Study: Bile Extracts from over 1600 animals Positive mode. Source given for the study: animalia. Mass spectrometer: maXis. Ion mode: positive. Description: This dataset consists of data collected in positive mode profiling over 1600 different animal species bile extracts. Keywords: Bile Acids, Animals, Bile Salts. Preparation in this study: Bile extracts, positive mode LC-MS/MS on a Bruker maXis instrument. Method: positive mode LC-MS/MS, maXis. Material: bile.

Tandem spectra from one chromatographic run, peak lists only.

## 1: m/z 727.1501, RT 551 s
Big peaks (above 25% of base peak): [167.0511, 239.0931, 299.0673, 418.9906, 534.9780]
Mid-size peaks (5-25%): [149.0415, 225.0440, 240.0845, 285.0115, 344.9779, 415.0379, 460.9458, 478.9409, 478.9683, 535.9764, 536.9666, 552.9854, 553.9854]

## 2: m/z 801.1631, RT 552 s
Big peaks (above 25% of base peak): [167.0513, 225.0394, 239.0907, 299.0590, 355.0706, 359.0257, 418.9900, 534.9705]
Mid-size peaks (5-25%): [149.0405, 240.0925, 285.0083, 357.0678, 360.0196, 475.0027, 535.9688, 536.9766, 552.9799, 608.9870]

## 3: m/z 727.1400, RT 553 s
Big peaks (above 25% of base peak): [149.0424, 167.0515, 225.0404, 239.0939, 299.0612, 534.9642, 535.9724]
Mid-size peaks (5-25%): [168.0552, 240.0885, 285.0055, 300.0477, 355.0688, 356.0663, 418.9896, 419.9911, 478.9637, 536.9639, 552.9813]

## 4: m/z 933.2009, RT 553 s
Big peaks (above 25% of base peak): [931.2015, 933.1981]
Mid-size peaks (5-25%): [239.0938, 299.0624, 931.0262, 931.0544]
Small peaks (below 5%): [167.0356, 167.0539, 355.0737, 415.0356, 418.9927, 475.0190, 608.9883, 668.9570, 742.9916, 930.1879, 930.2399, 930.9438]

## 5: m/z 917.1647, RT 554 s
Big peaks (above 25% of base peak): [915.1761, 917.1622]
Mid-size peaks (5-25%): [855.2155, 856.2156, 857.2006, 858.1931, 859.2261]
Small peaks (below 5%): [147.0606, 239.0930, 299.0590, 355.0751, 373.0813, 856.0606, 859.1161, 859.1846, 860.1967, 861.1895, 914.9672]

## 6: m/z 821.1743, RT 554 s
Big peaks (above 25% of base peak): [167.0523, 225.0406, 239.0926, 240.0936, 241.0899, 285.0085, 299.0600, 300.0588, 301.0574, 355.0681, 356.0694, 357.0656, 358.0654, 359.0276, 360.0287, 361.0237]
Mid-size peaks (5-25%): [287.0025, 302.0573]

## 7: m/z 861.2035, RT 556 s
Big peaks (above 25% of base peak): [857.2059, 858.2057, 859.2040]
Mid-size peaks (5-25%): [861.2023]

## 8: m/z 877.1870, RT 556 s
Big peaks (above 25% of base peak): [359.0541, 433.0735, 467.1007, 541.1191, 542.1219, 543.1188]
Mid-size peaks (5-25%): [167.0521, 239.0941, 299.0614, 360.0551, 434.0732, 468.1008, 469.1019, 544.1213, 615.1377, 616.1396]
Small peaks (below 5%): [136.9947, 211.0145]

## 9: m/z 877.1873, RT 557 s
Big peaks (above 25% of base peak): [359.0324, 359.0536, 433.0674, 467.0990, 541.1201, 542.1198, 543.1162]
Mid-size peaks (5-25%): [167.0521, 211.0140, 239.0942, 299.0564, 355.0688, 360.0527, 434.0747, 468.0989, 469.0997, 544.1250, 615.1429]

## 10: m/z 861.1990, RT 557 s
Big peaks (above 25% of base peak): [857.2049, 858.2051, 859.2038]
Mid-size peaks (5-25%): [861.2007]

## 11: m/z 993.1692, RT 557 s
Big peaks (above 25% of base peak): [855.2112, 856.2092, 857.2098, 991.1767, 993.1619]
Mid-size peaks (5-25%): [541.1226, 858.2136, 859.2031]
Small peaks (below 5%): [264.2672, 359.0067, 359.0416, 433.0670, 542.1226, 543.1289, 615.1509, 858.0783, 860.1791, 990.2364]

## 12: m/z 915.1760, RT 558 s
Big peaks (above 25% of base peak): [915.1747]
Small peaks (below 5%): [167.0495, 223.0573, 239.0912, 285.0363, 299.0623, 301.0629, 355.0695, 356.0701, 357.0672, 359.0318, 361.0278, 855.2125, 856.2119, 857.2091, 858.2054, 859.1878, 913.2222]

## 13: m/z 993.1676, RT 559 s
Big peaks (above 25% of base peak): [855.2047, 856.2126, 991.1780, 993.1685]
Mid-size peaks (5-25%): [857.2155, 858.2060, 859.2064]
Small peaks (below 5%): [167.0321, 359.0615, 541.1140, 543.1215, 856.0580, 857.0247, 857.1022, 860.2114, 990.1628, 990.9366, 991.0140]

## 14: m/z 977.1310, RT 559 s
Big peaks (above 25% of base peak): [975.1451, 977.1293]
Mid-size peaks (5-25%): [855.1913, 974.9993]
Small peaks (below 5%): [167.0309, 226.9494, 239.0957, 355.0626, 356.0725, 841.1545, 842.0439, 842.1370, 856.0674, 856.2234, 857.2101, 916.1102, 918.1156, 973.1917]

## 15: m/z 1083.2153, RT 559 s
Big peaks (above 25% of base peak): [1081.2300, 1083.2177]
Mid-size peaks (5-25%): [467.0983, 541.1165, 1080.1436, 1080.9780, 1081.0564]
Small peaks (below 5%): [132.0963, 239.0838, 359.0561, 361.0426, 432.0955, 543.1096, 565.0887, 567.0599, 856.1758, 899.1960, 1080.2080]

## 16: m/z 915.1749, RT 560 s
Big peaks (above 25% of base peak): [915.1734]
Small peaks (below 5%): [167.0525, 223.0626, 299.0635, 300.0537, 355.0646, 356.0767, 357.0645, 358.0663, 359.0252, 417.0407, 420.9899, 431.0844, 855.2155, 856.1562, 856.2057, 857.2014, 858.2175]

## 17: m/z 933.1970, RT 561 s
Big peaks (above 25% of base peak): [931.2026, 933.2023]
Mid-size peaks (5-25%): [931.0821]
Small peaks (below 5%): [135.0144, 158.9594, 226.9402, 240.0926, 299.0678, 359.0351, 359.0606, 541.0970, 773.0867, 774.1003, 930.1425, 930.1967, 930.2567, 930.9362]

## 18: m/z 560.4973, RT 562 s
Big peaks (above 25% of base peak): [560.4957]
Small peaks (below 5%): [264.2581]

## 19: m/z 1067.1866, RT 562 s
Big peaks (above 25% of base peak): [1065.1937, 1067.1844]
Small peaks (below 5%): [135.0164, 223.0604, 224.0550, 225.0426, 226.9351, 301.0498, 541.1129, 860.1971, 939.0902, 1001.1005, 1006.2511, 1007.1692, 1008.2234, 1009.1915, 1064.1489, 1064.9093]

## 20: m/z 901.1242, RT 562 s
Big peaks (above 25% of base peak): [901.1195]
Mid-size peaks (5-25%): [158.9605, 226.9483, 300.0515, 597.9293, 619.2944, 898.1879, 899.2322]
Small peaks (below 5%): [151.0433, 303.0181, 415.1836, 480.9754, 554.9830, 561.5136, 563.2343, 670.9542, 676.3332, 685.0015]

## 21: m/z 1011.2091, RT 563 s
Big peaks (above 25% of base peak): [1007.2225, 1008.2212, 1009.2174]
Mid-size peaks (5-25%): [1006.2299, 1011.2146]
Small peaks (below 5%): [1009.0231]

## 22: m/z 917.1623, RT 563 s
Big peaks (above 25% of base peak): [915.1704, 917.1608]

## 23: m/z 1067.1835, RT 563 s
Big peaks (above 25% of base peak): [1065.1802, 1067.1840]
Small peaks (below 5%): [1064.1903, 1064.9158, 1065.0144]

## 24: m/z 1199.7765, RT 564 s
Big peaks (above 25% of base peak): [1199.7769]
Mid-size peaks (5-25%): [1197.7455]
Small peaks (below 5%): [564.2305, 676.3634, 729.2679, 729.3145, 1197.2698]

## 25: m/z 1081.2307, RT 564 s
Big peaks (above 25% of base peak): [1079.2407, 1081.2373]
Mid-size peaks (5-25%): [1078.2643]
Small peaks (below 5%): [101.0496, 167.0344, 225.0400, 298.0836, 299.0654, 300.0536, 355.0676, 356.0624, 357.0694, 431.0859, 549.9947, 1078.2096, 1078.9629, 1079.0354, 1079.5155]

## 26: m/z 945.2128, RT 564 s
Big peaks (above 25% of base peak): [945.2178]
Mid-size peaks (5-25%): [239.0874, 355.0677, 357.0719, 943.2219]
Small peaks (below 5%): [149.0457, 237.0686, 271.1865, 344.9871, 356.0705, 359.9623, 360.0358, 373.0858, 374.0702, 429.0915, 679.0555, 877.1747, 942.1087]

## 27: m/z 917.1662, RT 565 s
Big peaks (above 25% of base peak): [915.1712, 917.1642]

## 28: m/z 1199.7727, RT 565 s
Big peaks (above 25% of base peak): [1199.7705]
Small peaks (below 5%): [300.0605, 302.1816, 508.1170, 620.2506, 1197.7362, 1197.8223]

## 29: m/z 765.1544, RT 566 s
Big peaks (above 25% of base peak): [765.1546]
Mid-size peaks (5-25%): [223.0606, 299.0577, 300.0601, 355.0665, 356.0677, 357.0655]
Small peaks (below 5%): [224.0615, 225.0469, 285.0117, 286.0083, 301.0536, 359.0269, 360.0196, 361.0270, 371.0977, 373.0884, 431.0832]

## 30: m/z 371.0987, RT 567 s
Big peaks (above 25% of base peak): [285.0059, 299.0585, 303.0151]
Mid-size peaks (5-25%): [107.0822, 167.0551, 169.0281, 225.0415, 266.9645, 266.9996, 267.9916, 268.9719, 283.0263, 285.9892, 286.0075, 287.0074, 300.0635, 301.0521, 355.0693]
